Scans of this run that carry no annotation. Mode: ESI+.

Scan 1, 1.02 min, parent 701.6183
#                         m/z                       relative abundance [%]
1                         85.8924                   62
2                         222.1082                  71
3                         359.7419                  95
4                         428.0482                  83
5                         694.8186                  100

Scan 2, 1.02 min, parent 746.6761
#                         m/z                       relative abundance [%]
1                         131.9553                  91
2                         215.2701                  81
3                         231.1071                  86
4                         347.7713                  87
5                         405.6803                  100
6                         603.0117                  90

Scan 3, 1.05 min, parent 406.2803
#                         m/z                       relative abundance [%]
1                         55.9813                   19
2                         59.0413                   22
3                         91.9911                   30
4                         129.0181                  91
5                         185.0811                  100
6                         300.8032                  25
7                         341.1405                  29

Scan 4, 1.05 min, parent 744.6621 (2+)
#                         m/z                       relative abundance [%]
1                         67.2823                   21
2                         73.8569                   21
3                         76.7903                   26
4                         89.0428                   23
5                         105.0699                  74
6                         117.2848                  22
7                         122.0965                  24
8                         129.1789                  24
9                         274.4730                  26
10                        350.0028                  24
11                        355.3033                  25
12                        384.3249                  100
13                        400.3199                  27
14                        401.3520                  61
15                        417.3444                  62
16                        561.8036                  26
17                        596.8232                  25
18                        681.5906                  32

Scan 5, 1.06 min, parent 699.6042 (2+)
#                         m/z                       relative abundance [%]
1                         50.3580                   65
2                         57.9204                   79
3                         69.8857                   71
4                         71.9042                   65
5                         75.5895                   83
6                         85.5500                   74
7                         98.5588                   77
8                         106.1194                  79
9                         118.1546                  77
10                        126.0573                  79
11                        173.8603                  78
12                        217.2484                  74
13                        220.0813                  82
14                        245.9954                  79
15                        384.3258                  94
16                        695.3868                  100

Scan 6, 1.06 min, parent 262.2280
#                         m/z                       relative abundance [%]
1                         72.0806                   7
2                         93.0270                   3
3                         122.0964                  12
4                         148.1125                  5
5                         176.1433                  9
6                         205.1695                  5
7                         219.1857                  8
8                         255.2042                  3
9                         262.2281                  100

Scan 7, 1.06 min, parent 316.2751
#                         m/z                       relative abundance [%]
1                         52.2871                   7
2                         56.0202                   7
3                         62.4266                   6
4                         75.1295                   7
5                         85.3186                   7
6                         146.5660                  8
7                         217.5112                  9
8                         245.2012                  48
9                         316.2741                  100

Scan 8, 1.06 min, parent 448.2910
#                         m/z                       relative abundance [%]
1                         57.4201                   77
2                         65.9706                   79
3                         67.7162                   83
4                         74.3651                   77
5                         87.3230                   75
6                         100.8382                  100
7                         101.6502                  89
8                         106.6661                  80
9                         109.5888                  90
10                        110.7273                  98
11                        114.5589                  82
12                        125.6665                  93
13                        135.9454                  80

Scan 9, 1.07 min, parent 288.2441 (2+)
#                         m/z                       relative abundance [%]
1                         53.3965                   7
2                         65.4772                   7
3                         78.9823                   8
4                         88.1162                   9
5                         90.9764                   11
6                         102.1089                  9
7                         106.3094                  8
8                         121.1403                  8
9                         138.2050                  9
10                        151.3486                  9
11                        210.0102                  8
12                        235.4350                  8
13                        271.7666                  9
14                        288.2430                  100

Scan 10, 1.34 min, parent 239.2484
#                         m/z                       relative abundance [%]
1                         62.9164                   5
2                         89.0590                   5
3                         157.1703                  12
4                         157.1969                  6
5                         165.0348                  6
6                         215.2224                  7
7                         215.2620                  6
8                         239.2477                  100

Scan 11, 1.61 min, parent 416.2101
#                         m/z                       relative abundance [%]
1                         60.0809                   44
2                         89.0598                   100
3                         133.0859                  65
4                         144.1514                  36
5                         181.1254                  36
6                         292.2816                  37
7                         374.0070                  34

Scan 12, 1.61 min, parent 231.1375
#                         m/z                       relative abundance [%]
1                         59.9806                   94
2                         60.0810                   100
3                         100.0626                  89

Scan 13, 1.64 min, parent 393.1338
#                         m/z                       relative abundance [%]
1                         51.9635                   10
2                         89.0178                   14
3                         89.0599                   14
4                         120.9565                  100
5                         122.8747                  12
6                         163.0034                  83
7                         198.7728                  13
8                         208.0618                  51
9                         275.3294                  13
10                        324.2068                  14

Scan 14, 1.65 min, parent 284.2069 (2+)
#                         m/z                       relative abundance [%]
1                         55.5474                   12
2                         59.0493                   94
3                         63.5909                   17
4                         67.2031                   15
5                         73.9576                   16
6                         74.5896                   12
7                         87.1989                   15
8                         89.0598                   85
9                         103.0754                  100
10                        106.1050                  14
11                        130.8836                  15
12                        133.0860                  70
13                        147.1014                  34
14                        239.1490                  47

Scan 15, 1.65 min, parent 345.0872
#                         m/z                       relative abundance [%]
1                         56.9071                   2
2                         66.0507                   2
3                         89.0596                   6
4                         113.0075                  2
5                         133.0853                  2
6                         345.0868                  100

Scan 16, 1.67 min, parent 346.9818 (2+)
#                         m/z                       relative abundance [%]
1                         51.5269                   4
2                         62.1284                   5
3                         69.1872                   6
4                         88.5804                   6
5                         88.9912                   5
6                         107.5619                  6
7                         117.3716                  6
8                         128.0509                  5
9                         142.9385                  100
10                        164.9203                  69
11                        184.9858                  67
12                        262.8860                  10
13                        331.1354                  6
14                        355.2727                  6

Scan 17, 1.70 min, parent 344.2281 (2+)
#                         m/z                       relative abundance [%]
1                         53.8826                   3
2                         67.0849                   4
3                         73.3343                   4
4                         73.9321                   4
5                         75.0010                   4
6                         87.5209                   4
7                         89.0597                   100
8                         127.5623                  5
9                         133.0859                  50
10                        174.5564                  5
11                        177.1121                  10
12                        238.6765                  5
13                        327.2001                  15
14                        331.6925                  5

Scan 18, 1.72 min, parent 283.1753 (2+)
#                         m/z                       relative abundance [%]
1                         78.9917                   7
2                         88.9276                   6
3                         89.0596                   100
4                         102.8945                  7
5                         111.9407                  6
6                         133.0857                  36
7                         196.5435                  6
8                         287.6600                  8

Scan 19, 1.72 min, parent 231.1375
#                         m/z                       relative abundance [%]
1                         60.0807                   59
2                         91.9968                   100
3                         98.0966                   65
4                         121.0258                  62
5                         203.7937                  65

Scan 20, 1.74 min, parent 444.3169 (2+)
#                         m/z                       relative abundance [%]
1                         55.9540                   9
2                         56.6297                   7
3                         59.0494                   66
4                         64.8075                   9
5                         84.6764                   9
6                         87.0442                   23
7                         89.0598                   100
8                         103.0752                  29
9                         133.0862                  40
10                        147.1013                  23
11                        190.5849                  11
12                        205.1461                  11
13                        251.3473                  11
14                        291.4441                  11

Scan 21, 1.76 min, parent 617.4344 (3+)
#                         m/z                       relative abundance [%]
1                         130.8174                  6
2                         131.0881                  7
3                         133.0859                  100
4                         145.1220                  17
5                         147.1012                  35
6                         159.1383                  10
7                         161.1169                  8
8                         177.1123                  37
9                         191.1277                  26
10                        193.5857                  8
11                        203.1640                  13
12                        205.1431                  10
13                        219.1589                  9
14                        235.1533                  14
15                        365.5699                  10
16                        505.8790                  11
17                        1222.4598                 13

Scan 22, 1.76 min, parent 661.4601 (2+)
#                         m/z                       relative abundance [%]
1                         57.0702                   9
2                         59.0494                   64
3                         73.0285                   16
4                         73.0648                   7
5                         85.0648                   8
6                         87.0440                   26
7                         89.0598                   100
8                         90.0629                   7
9                         101.0597                  17
10                        101.0961                  14
11                        103.0752                  22
12                        131.1068                  6
13                        133.0857                  44
14                        145.1227                  8
15                        147.1017                  10
16                        177.1129                  7
17                        191.1277                  6
18                        644.4322                  6

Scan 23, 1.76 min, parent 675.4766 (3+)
#                         m/z                       relative abundance [%]
1                         145.1220                  44
2                         147.1014                  100
3                         159.1373                  28
4                         172.7507                  15
5                         177.1120                  73
6                         189.1485                  34
7                         191.1273                  57
8                         203.1643                  24
9                         205.1435                  41
10                        255.3393                  19
11                        323.8069                  20
12                        360.0852                  22
13                        431.2987                  20
14                        638.2714                  24
15                        1078.9012                 31
16                        1179.1179                 29
17                        1298.6566                 29
18                        1445.0201                 31

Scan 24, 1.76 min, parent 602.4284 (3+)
#                         m/z                       relative abundance [%]
1                         129.0910                  12
2                         133.0860                  100
3                         145.0858                  14
4                         145.1220                  34
5                         147.1013                  32
6                         159.1382                  24
7                         177.1118                  42
8                         189.1481                  12
9                         191.1277                  40
10                        203.1641                  18
11                        205.1433                  12
12                        459.4001                  13
13                        460.0548                  14
14                        484.2603                  13
15                        523.8018                  16
16                        557.4976                  14
17                        1442.4413                 16
18                        1476.6329                 14

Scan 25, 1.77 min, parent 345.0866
#                         m/z                       relative abundance [%]
1                         71.0415                   1
2                         89.0594                   2
3                         90.0630                   1
4                         133.0848                  1
5                         152.8269                  1
6                         166.9784                  1
7                         345.0865                  100

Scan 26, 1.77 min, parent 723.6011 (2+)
#                         m/z                       relative abundance [%]
1                         57.0701                   5
2                         59.0494                   19
3                         87.0441                   5
4                         89.0596                   28
5                         101.0595                  3
6                         103.0755                  5
7                         105.9780                  2
8                         112.9063                  2
9                         133.0861                  9
10                        147.1015                  3
11                        153.1031                  2
12                        159.1386                  4
13                        160.8791                  2
14                        177.1123                  3
15                        190.7759                  2
16                        197.6984                  2
17                        225.3038                  2
18                        723.6000                  100

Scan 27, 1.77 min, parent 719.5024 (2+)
#                         m/z                       relative abundance [%]
1                         55.0545                   9
2                         57.0701                   12
3                         59.0493                   75
4                         73.0283                   15
5                         76.9954                   5
6                         85.0647                   8
7                         87.0440                   22
8                         89.0596                   100
9                         101.0597                  12
10                        101.0959                  13
11                        103.0752                  23
12                        117.0905                  6
13                        131.1068                  8
14                        133.0861                  36
15                        145.1226                  8
16                        147.1015                  11
17                        159.1372                  8
18                        177.1120                  9

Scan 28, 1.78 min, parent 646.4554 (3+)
#                         m/z                       relative abundance [%]
1                         133.0859                  100
2                         145.1218                  29
3                         147.1015                  57
4                         159.1380                  25
5                         161.1171                  7
6                         173.1169                  8
7                         175.0971                  8
8                         177.1118                  45
9                         189.1485                  14
10                        191.1281                  37
11                        203.1650                  9
12                        205.1430                  15
13                        235.1527                  12
14                        293.1953                  12
15                        368.8643                  9
16                        388.0029                  9
17                        459.8398                  9
18                        1208.9496                 14

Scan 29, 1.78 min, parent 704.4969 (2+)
#                         m/z                       relative abundance [%]
1                         55.0544                   7
2                         57.0336                   6
3                         57.0702                   17
4                         59.0493                   79
5                         73.0283                   12
6                         87.0440                   27
7                         87.0804                   7
8                         89.0596                   100
9                         101.0597                  17
10                        101.0961                  16
11                        103.0752                  32
12                        129.0911                  7
13                        133.0859                  42
14                        145.1222                  13
15                        147.1014                  15
16                        159.1380                  8
17                        177.1117                  7
18                        191.1280                  9

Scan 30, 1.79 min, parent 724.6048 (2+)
#                         m/z                       relative abundance [%]
1                         57.0701                   4
2                         59.0494                   25
3                         73.0286                   4
4                         81.4306                   4
5                         87.0441                   8
6                         89.0596                   45
7                         101.0599                  7
8                         101.0957                  5
9                         103.0753                  9
10                        107.2025                  4
11                        113.7242                  4
12                        133.0859                  15
13                        147.1018                  5
14                        177.2422                  4
15                        185.5767                  4
16                        191.1265                  4
17                        279.5988                  4
18                        724.6022                  100

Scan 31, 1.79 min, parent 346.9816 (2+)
#                         m/z                       relative abundance [%]
1                         53.7594                   3
2                         58.0184                   3
3                         59.0860                   3
4                         66.3836                   3
5                         71.5837                   3
6                         89.0266                   4
7                         91.0544                   6
8                         121.0768                  4
9                         121.1395                  5
10                        124.5684                  3
11                        142.9385                  100
12                        164.9203                  76
13                        184.9854                  68
14                        262.8870                  11
15                        304.9335                  5
16                        341.4515                  4

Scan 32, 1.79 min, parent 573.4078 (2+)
#                         m/z                       relative abundance [%]
1                         57.0700                   14
2                         59.0493                   78
3                         73.0284                   10
4                         73.0648                   8
5                         83.0855                   6
6                         85.0645                   6
7                         87.0440                   23
8                         87.0804                   8
9                         89.0596                   100
10                        101.0596                  19
11                        101.0963                  13
12                        103.0755                  26
13                        133.0858                  34
14                        145.1222                  10
15                        147.1014                  13
16                        159.1372                  6
17                        177.1116                  11
18                        191.1277                  9

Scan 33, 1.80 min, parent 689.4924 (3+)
#                         m/z                       relative abundance [%]
1                         145.1223                  87
2                         147.1015                  89
3                         159.1377                  100
4                         177.1120                  56
5                         189.1489                  43
6                         191.1275                  90
7                         203.1640                  46
8                         240.1597                  35
9                         287.0224                  39
10                        326.0298                  37
11                        400.5612                  54
12                        458.9995                  45
13                        464.4275                  42
14                        801.6645                  53
15                        812.5040                  55
16                        825.0249                  51
17                        1611.6810                 68
18                        1999.1963                 71

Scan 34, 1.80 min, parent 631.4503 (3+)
#                         m/z                       relative abundance [%]
1                         131.1068                  13
2                         133.0860                  100
3                         136.2890                  11
4                         145.1223                  30
5                         147.1013                  49
6                         159.1375                  24
7                         168.1609                  10
8                         175.1337                  12
9                         177.1122                  45
10                        189.1481                  22
11                        191.1278                  44
12                        196.7528                  12
13                        201.5409                  12
14                        203.1641                  16
15                        205.1431                  13
16                        505.1727                  18
17                        696.6088                  19

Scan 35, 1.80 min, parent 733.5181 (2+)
#                         m/z                       relative abundance [%]
1                         55.0546                   11
2                         57.0700                   17
3                         59.0494                   79
4                         73.0283                   14
5                         85.0646                   9
6                         87.0441                   17
7                         89.0597                   100
8                         101.0598                  13
9                         101.0960                  14
10                        103.0754                  23
11                        133.0860                  35
12                        145.1223                  10
13                        147.1020                  10
14                        159.1384                  11
15                        177.1114                  9
16                        384.3271                  13
17                        385.3281                  18
18                        402.3537                  12

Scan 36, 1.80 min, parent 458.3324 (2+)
#                         m/z                       relative abundance [%]
1                         59.0494                   80
2                         73.0283                   7
3                         87.0442                   42
4                         87.0799                   8
5                         89.0596                   100
6                         100.5400                  7
7                         101.0596                  46
8                         101.0962                  8
9                         103.0752                  50
10                        115.0750                  10
11                        123.0805                  10
12                        133.0860                  29
13                        145.0865                  11
14                        147.1012                  29
15                        205.1426                  13
16                        241.2084                  7
17                        379.3220                  7
18                        421.2679                  8

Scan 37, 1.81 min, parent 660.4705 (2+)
#                         m/z                       relative abundance [%]
1                         55.0544                   7
2                         57.0700                   12
3                         59.0493                   79
4                         73.0283                   11
5                         73.0647                   9
6                         87.0441                   20
7                         87.0805                   8
8                         89.0597                   100
9                         101.0597                  17
10                        101.0960                  14
11                        103.0752                  30
12                        133.0857                  31
13                        145.1222                  13
14                        147.1015                  14
15                        159.1382                  16
16                        177.1130                  9
17                        191.1269                  7
18                        505.2439                  7

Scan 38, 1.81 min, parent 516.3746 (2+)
#                         m/z                       relative abundance [%]
1                         73.0648                   10
2                         74.0892                   8
3                         87.0444                   41
4                         89.0596                   100
5                         101.0599                  37
6                         103.0753                  50
7                         117.0911                  15
8                         131.1069                  9
9                         133.0857                  45
10                        147.1011                  27
11                        161.1161                  14
12                        177.1122                  10
13                        273.3839                  9
14                        695.1532                  9
15                        697.3852                  11
16                        794.6265                  10
17                        865.5290                  10
18                        938.2844                  10

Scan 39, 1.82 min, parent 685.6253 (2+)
#                         m/z                       relative abundance [%]
1                         55.0544                   9
2                         57.0702                   12
3                         59.0492                   55
4                         73.0284                   11
5                         87.0440                   10
6                         87.0803                   10
7                         89.0595                   64
8                         103.0750                  19
9                         105.0698                  58
10                        122.0970                  9
11                        131.0852                  10
12                        133.0858                  24
13                        354.7925                  9
14                        355.2990                  9
15                        384.3255                  63
16                        386.3412                  100
17                        401.3524                  12
18                        403.3680                  10

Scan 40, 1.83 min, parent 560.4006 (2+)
#                         m/z                       relative abundance [%]
1                         81.7199                   12
2                         83.0489                   12
3                         87.0439                   31
4                         89.0595                   100
5                         101.0596                  53
6                         103.0752                  41
7                         110.1864                  12
8                         133.0858                  66
9                         134.7162                  12
10                        145.1224                  14
11                        147.1017                  30
12                        160.6369                  13
13                        166.0851                  14
14                        170.3448                  12
15                        191.1279                  15
16                        441.2427                  12
17                        648.1868                  14
18                        769.4964                  12

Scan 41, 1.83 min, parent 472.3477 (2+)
#                         m/z                       relative abundance [%]
1                         73.0283                   16
2                         79.0158                   9
3                         87.0440                   47
4                         87.0803                   18
5                         89.0597                   100
6                         101.0597                  64
7                         103.0752                  42
8                         115.0752                  12
9                         133.0860                  46
10                        141.0909                  12
11                        145.1219                  27
12                        147.1014                  29
13                        159.1374                  16
14                        161.1171                  24
15                        172.0080                  12
16                        203.0860                  10
17                        322.7939                  11
18                        642.6705                  11

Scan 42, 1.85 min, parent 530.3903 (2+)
#                         m/z                       relative abundance [%]
1                         83.0490                   11
2                         87.0441                   33
3                         89.0596                   100
4                         101.0597                  27
5                         101.0961                  20
6                         103.0753                  48
7                         106.8521                  10
8                         115.0752                  13
9                         117.0906                  15
10                        133.0860                  61
11                        141.4967                  10
12                        145.1226                  20
13                        147.1018                  19
14                        161.1172                  12
15                        313.8743                  12
16                        336.0059                  10
17                        509.8657                  12
18                        592.9593                  12

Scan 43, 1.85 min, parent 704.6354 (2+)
#                         m/z                       relative abundance [%]
1                         57.0702                   13
2                         59.0493                   69
3                         83.0854                   9
4                         87.0439                   20
5                         89.0595                   60
6                         90.0623                   11
7                         91.9904                   9
8                         101.0597                  13
9                         101.0959                  16
10                        103.0756                  21
11                        133.0860                  19
12                        145.1217                  10
13                        146.9785                  9
14                        147.1015                  12
15                        385.3275                  13
16                        386.3287                  11
17                        554.2606                  11
18                        704.6352                  100

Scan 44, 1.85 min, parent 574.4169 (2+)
#                         m/z                       relative abundance [%]
1                         87.0440                   41
2                         89.0594                   100
3                         101.0598                  31
4                         103.0752                  29
5                         115.0752                  16
6                         127.0751                  12
7                         133.0859                  45
8                         147.1013                  23
9                         157.0450                  11
10                        157.9380                  13
11                        164.7166                  15
12                        195.5512                  11
13                        257.0552                  12
14                        335.4462                  11
15                        355.0053                  13
16                        420.7190                  13
17                        823.3141                  14
18                        1089.9207                 16

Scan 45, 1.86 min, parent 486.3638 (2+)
#                         m/z                       relative abundance [%]
1                         73.0285                   15
2                         77.4434                   17
3                         87.0439                   41
4                         89.0596                   100
5                         94.8127                   15
6                         101.0598                  47
7                         101.0958                  18
8                         103.0752                  42
9                         117.0907                  16
10                        133.0857                  34
11                        140.1955                  15
12                        145.1220                  29
13                        147.1020                  21
14                        159.1374                  27
15                        208.7890                  15
16                        625.0098                  17
17                        927.9528                  22

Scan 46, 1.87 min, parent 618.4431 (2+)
#                         m/z                       relative abundance [%]
1                         87.0441                   26
2                         89.0596                   100
3                         89.3136                   20
4                         96.0399                   16
5                         101.0597                  39
6                         103.0751                  35
7                         103.6966                  17
8                         122.3916                  19
9                         133.0858                  38
10                        147.1014                  30
11                        216.2624                  19
12                        260.4037                  24
13                        275.4071                  21
14                        281.6982                  19
15                        376.5893                  20
16                        425.7875                  19
17                        585.6168                  20

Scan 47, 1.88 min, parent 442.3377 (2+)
#                         m/z                       relative abundance [%]
1                         57.0701                   15
2                         59.0493                   100
3                         60.0814                   16
4                         82.0791                   13
5                         87.0439                   43
6                         89.0596                   57
7                         93.0043                   14
8                         98.8718                   14
9                         101.0597                  34
10                        101.0958                  21
11                        103.0753                  25
12                        115.0751                  14
13                        117.0905                  14
14                        133.0852                  18
15                        159.1388                  17
16                        215.3491                  14
17                        240.1430                  13
18                        410.0467                  14

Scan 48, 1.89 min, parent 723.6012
#                         m/z                       relative abundance [%]
1                         91.9908                   2
2                         136.9486                  2
3                         252.0673                  2
4                         257.8921                  2
5                         280.2007                  2
6                         342.0084                  2
7                         723.6001                  100

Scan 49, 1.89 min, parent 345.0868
#                         m/z                       relative abundance [%]
1                         55.8908                   1
2                         57.0049                   1
3                         88.0143                   1
4                         99.9964                   1
5                         345.0865                  100

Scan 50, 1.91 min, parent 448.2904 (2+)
#                         m/z                       relative abundance [%]
1                         51.3487                   51
2                         63.4581                   52
3                         70.1896                   79
4                         82.3241                   57
5                         83.3834                   55
6                         92.4030                   56
7                         134.1754                  69
8                         157.0133                  100
9                         231.5370                  60
10                        241.4949                  73
11                        249.4240                  64
12                        282.0471                  68
13                        285.4379                  62
14                        445.6891                  69

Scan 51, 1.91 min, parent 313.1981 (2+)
#                         m/z                       relative abundance [%]
1                         59.0493                   2
2                         81.0697                   3
3                         165.0882                  100
4                         179.1039                  3
5                         181.1190                  21
6                         269.1716                  8

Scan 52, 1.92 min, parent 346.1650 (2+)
#                         m/z                       relative abundance [%]
1                         64.7854                   38
2                         149.0597                  100
3                         222.9753                  46
4                         239.6308                  46
5                         253.8988                  48
6                         328.0219                  53
7                         360.2299                  56

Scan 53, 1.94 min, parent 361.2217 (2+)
#                         m/z                       relative abundance [%]
1                         56.8635                   3
2                         68.5956                   3
3                         91.9984                   7
4                         95.8839                   3
5                         125.5581                  3
6                         129.0182                  100
7                         132.7353                  4
8                         139.0022                  4
9                         155.5588                  4
10                        157.0126                  8
11                        157.7943                  3
12                        185.0809                  37
13                        249.1062                  4
14                        354.0064                  4
15                        361.2184                  11

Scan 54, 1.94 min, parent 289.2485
#                         m/z                       relative abundance [%]
1                         90.9772                   7
2                         180.1742                  10
3                         226.1800                  100
4                         260.2792                  6

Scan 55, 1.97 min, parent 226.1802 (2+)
#                         m/z                       relative abundance [%]
1                         55.0545                   9
2                         57.0701                   8
3                         69.0699                   12
4                         81.0697                   23
5                         83.0854                   19
6                         93.0698                   10
7                         95.0854                   17
8                         97.1011                   14
9                         107.0855                  19
10                        121.1010                  17
11                        124.1121                  8
12                        163.1479                  40
13                        173.1316                  9
14                        180.1745                  66
15                        181.1589                  15
16                        198.1848                  9
17                        208.1694                  7
18                        226.1797                  100

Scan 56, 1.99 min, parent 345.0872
#                         m/z                       relative abundance [%]
1                         57.9006                   1
2                         99.9983                   1
3                         215.2583                  1
4                         345.0864                  100

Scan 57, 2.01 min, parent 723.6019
#                         m/z                       relative abundance [%]
1                         61.9521                   12
2                         80.0490                   13
3                         103.1399                  13
4                         257.9832                  12
5                         295.9257                  12
6                         467.4887                  16
7                         723.5962                  100

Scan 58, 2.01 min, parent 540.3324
#                         m/z                       relative abundance [%]
1                         84.9912                   71
2                         136.8744                  78
3                         229.2049                  73
4                         276.0146                  79
5                         342.2839                  93
6                         355.3284                  82
7                         355.9409                  93
8                         356.0298                  78
9                         362.3379                  87
10                        455.5289                  100
11                        462.4412                  89

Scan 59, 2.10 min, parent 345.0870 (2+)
#                         m/z                       relative abundance [%]
1                         51.1734                   1
2                         77.8609                   2
3                         80.9235                   2
4                         97.7765                   2
5                         135.9443                  2
6                         244.1004                  2
7                         267.5585                  2
8                         276.4112                  2
9                         345.0864                  100

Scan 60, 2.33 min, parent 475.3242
#                         m/z                       relative abundance [%]
1                         84.9591                   2
2                         104.9005                  2
3                         119.8763                  3
4                         177.0882                  100
5                         193.1197                  25
6                         221.1147                  3
7                         237.1471                  4
8                         281.1715                  25
9                         300.0780                  2
10                        325.1961                  3
11                        379.4612                  2
12                        385.2543                  9

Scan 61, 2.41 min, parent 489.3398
#                         m/z                       relative abundance [%]
1                         59.0187                   20
2                         113.0130                  20
3                         163.1555                  22
4                         177.0882                  100
5                         193.1208                  33

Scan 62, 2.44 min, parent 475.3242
#                         m/z                       relative abundance [%]
1                         76.0409                   9
2                         120.9952                  10
3                         177.0880                  100
4                         180.9607                  10
5                         193.1201                  37
6                         266.8054                  10
7                         281.1711                  20
8                         365.1434                  11

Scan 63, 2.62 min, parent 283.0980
#                         m/z                       relative abundance [%]
1                         88.9794                   5
2                         191.0238                  100
3                         280.3257                  5
4                         283.0973                  91

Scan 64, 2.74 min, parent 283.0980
#                         m/z                       relative abundance [%]
1                         60.9799                   5
2                         131.0063                  5
3                         146.0029                  5
4                         182.0619                  5
5                         191.0239                  100
6                         194.8233                  6
7                         283.0974                  80

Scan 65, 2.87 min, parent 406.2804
#                         m/z                       relative abundance [%]
1                         66.0555                   42
2                         100.9062                  47
3                         185.0811                  100
4                         268.0121                  51

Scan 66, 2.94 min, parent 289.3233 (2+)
#                         m/z                       relative abundance [%]
1                         60.1534                   7
2                         81.3670                   8
3                         90.9767                   41
4                         110.8248                  8
5                         134.5279                  8
6                         163.6464                  8
7                         182.1180                  9
8                         220.9353                  13
9                         220.9558                  10
10                        259.3117                  24
11                        271.3125                  14
12                        289.3221                  100

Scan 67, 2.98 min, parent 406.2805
#                         m/z                       relative abundance [%]
1                         93.1120                   35
2                         100.9415                  36
3                         129.0182                  51
4                         185.0806                  100
5                         330.1620                  41
6                         357.0354                  45

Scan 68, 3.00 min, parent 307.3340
#                         m/z                       relative abundance [%]
1                         51.9668                   3
2                         56.0496                   4
3                         85.0524                   3
4                         121.1014                  4
5                         227.2016                  5
6                         230.2914                  4
7                         259.3130                  20
8                         271.3125                  9
9                         289.3227                  100
10                        296.2200                  4
11                        305.6756                  4

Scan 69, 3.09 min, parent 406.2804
#                         m/z                       relative abundance [%]
1                         53.8815                   35
2                         66.6853                   39
3                         89.0987                   39
4                         125.5327                  37
5                         129.0178                  66
6                         166.2728                  39
7                         174.3262                  43
8                         185.0812                  100

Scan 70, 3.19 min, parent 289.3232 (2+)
#                         m/z                       relative abundance [%]
1                         50.7620                   7
2                         56.0498                   6
3                         59.4752                   6
4                         74.1683                   7
5                         81.5993                   6
6                         90.9765                   42
7                         94.5455                   6
8                         95.0849                   9
9                         99.5446                   6
10                        119.4883                  7
11                        151.5034                  7
12                        180.9259                  7
13                        187.7706                  7
14                        231.1441                  8
15                        259.3128                  17
16                        271.3130                  14
17                        271.4816                  9
18                        289.3228                  100

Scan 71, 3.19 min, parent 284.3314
#                         m/z                       relative abundance [%]
1                         55.4351                   2
2                         62.4829                   2
3                         70.2869                   3
4                         77.7338                   3
5                         78.5185                   2
6                         92.5320                   2
7                         94.6589                   2
8                         96.7772                   2
9                         103.2247                  2
10                        121.2302                  2
11                        166.8841                  3
12                        284.3307                  100

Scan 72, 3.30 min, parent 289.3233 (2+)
#                         m/z                       relative abundance [%]
1                         55.5925                   6
2                         56.0496                   9
3                         56.1640                   5
4                         60.8946                   5
5                         67.0543                   6
6                         67.3160                   5
7                         73.2680                   5
8                         77.4614                   6
9                         79.0537                   7
10                        90.9765                   31
11                        93.0699                   7
12                        93.7793                   6
13                        101.8620                  6
14                        102.3796                  5
15                        174.0028                  7
16                        259.3121                  23
17                        271.3135                  17
18                        289.3228                  100

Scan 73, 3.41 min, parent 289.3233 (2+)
#                         m/z                       relative abundance [%]
1                         56.0495                   5
2                         60.0445                   3
3                         67.0544                   4
4                         73.5030                   3
5                         77.3888                   3
6                         80.0178                   3
7                         81.0698                   5
8                         82.0649                   3
9                         90.9766                   18
10                        91.9918                   3
11                        95.0853                   5
12                        96.0808                   3
13                        97.1015                   3
14                        107.0854                  4
15                        220.9334                  3
16                        259.3117                  17
17                        271.3119                  13
18                        289.3226                  100

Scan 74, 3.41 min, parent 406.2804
#                         m/z                       relative abundance [%]
1                         62.9278                   62
2                         66.9889                   65
3                         97.1242                   84
4                         98.0582                   71
5                         129.0187                  98
6                         185.0818                  100
7                         217.9828                  70
8                         251.0534                  84

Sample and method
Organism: Homo sapiens
Acquired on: Thermo Q Exactive Orbitrap
Sample: material: lung cancer cells; genotype: wild type; method: reversed phase C30, positive mode; strain: A549; time: 24 hours; sample source: A549 cell line
Study: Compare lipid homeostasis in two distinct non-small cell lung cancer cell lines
